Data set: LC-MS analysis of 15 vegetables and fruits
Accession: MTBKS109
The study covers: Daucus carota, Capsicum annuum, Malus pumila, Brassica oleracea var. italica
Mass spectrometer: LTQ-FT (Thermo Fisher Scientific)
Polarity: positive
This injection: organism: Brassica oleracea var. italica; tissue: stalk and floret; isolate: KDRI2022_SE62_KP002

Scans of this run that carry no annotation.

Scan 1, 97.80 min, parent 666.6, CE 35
m=525.5 i=354
m=553.8 i=288
m=568.5 i=339
m=595.7 i=261
m=606.4 i=266
m=610.2 i=512
m=617.3 i=687
m=635.6 i=676
m=648.5 i=999
m=649.4 i=575

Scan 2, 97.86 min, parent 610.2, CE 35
m=221.1 i=48
m=267.0 i=189
m=281.0 i=109
m=355.0 i=999
m=370.9 i=43
m=549.3 i=36

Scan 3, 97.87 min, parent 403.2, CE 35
m=272.8 i=61
m=273.9 i=102
m=328.9 i=324
m=330.0 i=999
m=361.0 i=31
m=362.0 i=117

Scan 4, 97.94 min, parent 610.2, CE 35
m=221.0 i=46
m=267.0 i=205
m=281.1 i=90
m=284.9 i=32
m=355.1 i=999
m=370.9 i=48

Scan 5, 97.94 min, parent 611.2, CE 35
m=221.0 i=55
m=267.0 i=196
m=268.1 i=151
m=281.1 i=119
m=282.1 i=67
m=355.1 i=826
m=356.0 i=999
m=372.0 i=48
m=592.4 i=51
m=593.5 i=90

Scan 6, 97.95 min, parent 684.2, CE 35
m=267.0 i=41
m=281.1 i=35
m=325.0 i=62
m=341.0 i=534
m=355.1 i=202
m=358.8 i=57
m=429.0 i=999
m=445.1 i=33
m=665.5 i=35

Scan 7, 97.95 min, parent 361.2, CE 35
m=185.0 i=115
m=258.9 i=999
m=286.8 i=98
m=343.2 i=93

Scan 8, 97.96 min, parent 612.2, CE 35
m=267.0 i=165
m=268.0 i=78
m=269.0 i=158
m=281.1 i=58
m=282.3 i=53
m=355.0 i=605
m=356.0 i=404
m=357.1 i=999
m=593.3 i=96
m=594.4 i=52

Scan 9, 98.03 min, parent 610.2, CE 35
m=221.1 i=51
m=267.0 i=222
m=281.0 i=111
m=355.0 i=999
m=370.9 i=53

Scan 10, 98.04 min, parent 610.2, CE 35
m=221.0 i=52
m=267.0 i=221
m=267.9 i=143
m=281.1 i=110
m=282.1 i=77
m=355.1 i=900
m=356.0 i=999
m=371.9 i=48
m=577.9 i=41
m=593.4 i=70

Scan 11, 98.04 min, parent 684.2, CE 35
m=267.1 i=37
m=325.1 i=91
m=341.1 i=566
m=355.0 i=200
m=358.8 i=49
m=429.0 i=999
m=665.5 i=45

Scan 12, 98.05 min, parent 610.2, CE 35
m=266.9 i=220
m=268.0 i=90
m=269.0 i=151
m=282.1 i=77
m=283.0 i=88
m=355.1 i=756
m=356.1 i=544
m=357.1 i=999
m=372.9 i=80
m=593.3 i=93

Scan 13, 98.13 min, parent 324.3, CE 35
m=161.1 i=59
m=226.2 i=60
m=228.2 i=56
m=240.2 i=135
m=242.2 i=51
m=245.2 i=534
m=263.2 i=269
m=268.1 i=618
m=306.3 i=999
m=307.3 i=945

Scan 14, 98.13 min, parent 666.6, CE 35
m=309.0 i=193
m=599.3 i=490
m=610.3 i=204
m=617.7 i=204
m=620.5 i=261
m=630.3 i=251
m=631.3 i=276
m=635.0 i=295
m=648.5 i=999
m=649.3 i=176

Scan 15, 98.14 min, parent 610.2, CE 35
m=221.1 i=102
m=266.9 i=237
m=268.0 i=107
m=269.1 i=207
m=281.0 i=99
m=283.1 i=99
m=355.0 i=775
m=356.1 i=592
m=357.1 i=999
m=593.4 i=85

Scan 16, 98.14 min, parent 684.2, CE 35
m=250.8 i=34
m=267.1 i=36
m=325.1 i=70
m=341.0 i=497
m=342.0 i=215
m=355.1 i=185
m=356.1 i=88
m=429.0 i=999
m=430.1 i=552
m=622.4 i=422

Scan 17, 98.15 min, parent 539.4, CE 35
m=281.3 i=844
m=299.3 i=371
m=311.2 i=497
m=348.2 i=610
m=367.2 i=486
m=409.3 i=660
m=432.3 i=561
m=521.3 i=999
m=522.1 i=496
m=523.2 i=395

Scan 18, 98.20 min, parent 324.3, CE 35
m=161.1 i=48
m=165.1 i=47
m=175.0 i=74
m=186.0 i=53
m=240.3 i=86
m=245.2 i=525
m=263.2 i=290
m=268.2 i=488
m=306.3 i=999
m=307.3 i=915

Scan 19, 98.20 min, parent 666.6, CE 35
m=554.4 i=234
m=568.6 i=306
m=581.3 i=338
m=599.4 i=261
m=603.4 i=420
m=606.4 i=275
m=610.3 i=473
m=617.3 i=275
m=620.1 i=233
m=648.5 i=999

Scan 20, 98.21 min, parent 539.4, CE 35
m=281.7 i=534
m=282.4 i=405
m=289.3 i=292
m=367.3 i=254
m=410.2 i=227
m=451.5 i=337
m=481.3 i=306
m=520.5 i=410
m=521.4 i=999
m=522.5 i=356

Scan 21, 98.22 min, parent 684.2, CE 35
m=267.0 i=52
m=325.0 i=73
m=341.0 i=576
m=342.0 i=264
m=355.1 i=206
m=356.1 i=76
m=358.7 i=64
m=429.0 i=999
m=430.0 i=534
m=622.3 i=441

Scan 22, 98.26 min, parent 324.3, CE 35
m=241.2 i=73
m=245.2 i=146
m=246.2 i=395
m=263.3 i=98
m=264.3 i=234
m=268.2 i=89
m=269.3 i=228
m=306.4 i=235
m=307.3 i=999
m=308.3 i=837

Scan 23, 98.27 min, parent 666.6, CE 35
m=318.9 i=104
m=412.3 i=86
m=501.4 i=91
m=581.3 i=114
m=595.0 i=94
m=605.2 i=87
m=606.8 i=69
m=617.5 i=216
m=618.2 i=110
m=648.3 i=999

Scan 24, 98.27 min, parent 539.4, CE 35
m=227.2 i=226
m=281.5 i=238
m=282.5 i=699
m=299.3 i=200
m=300.4 i=140
m=311.1 i=179
m=447.6 i=202
m=479.4 i=189
m=495.4 i=175
m=521.5 i=999

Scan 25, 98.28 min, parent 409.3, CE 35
m=149.0 i=221
m=201.1 i=196
m=221.0 i=646
m=287.1 i=215
m=300.3 i=327
m=314.3 i=414
m=315.2 i=533
m=332.2 i=999
m=373.2 i=179
m=391.4 i=822

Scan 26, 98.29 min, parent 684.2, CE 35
m=267.0 i=48
m=281.1 i=39
m=325.0 i=87
m=341.0 i=563
m=342.0 i=207
m=355.0 i=203
m=356.0 i=115
m=429.0 i=999
m=430.0 i=620
m=622.2 i=300

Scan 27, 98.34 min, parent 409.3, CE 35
m=149.0 i=269
m=201.1 i=272
m=221.1 i=861
m=229.0 i=248
m=287.2 i=404
m=300.2 i=499
m=314.3 i=308
m=315.3 i=459
m=332.3 i=751
m=391.2 i=999

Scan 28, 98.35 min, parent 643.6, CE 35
m=277.1 i=215
m=335.4 i=695
m=336.5 i=305
m=545.5 i=96
m=554.6 i=131
m=583.5 i=128
m=599.4 i=97
m=607.4 i=156
m=611.4 i=189
m=625.4 i=999

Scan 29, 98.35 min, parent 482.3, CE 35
m=283.1 i=54
m=341.3 i=575
m=395.6 i=39
m=415.2 i=59
m=421.1 i=62
m=424.2 i=48
m=437.1 i=56
m=464.1 i=999
m=465.2 i=69

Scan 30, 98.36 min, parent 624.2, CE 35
m=339.2 i=160
m=355.1 i=501
m=545.8 i=175
m=549.2 i=137
m=551.5 i=136
m=562.8 i=158
m=563.6 i=442
m=564.5 i=152
m=605.4 i=999
m=606.5 i=532
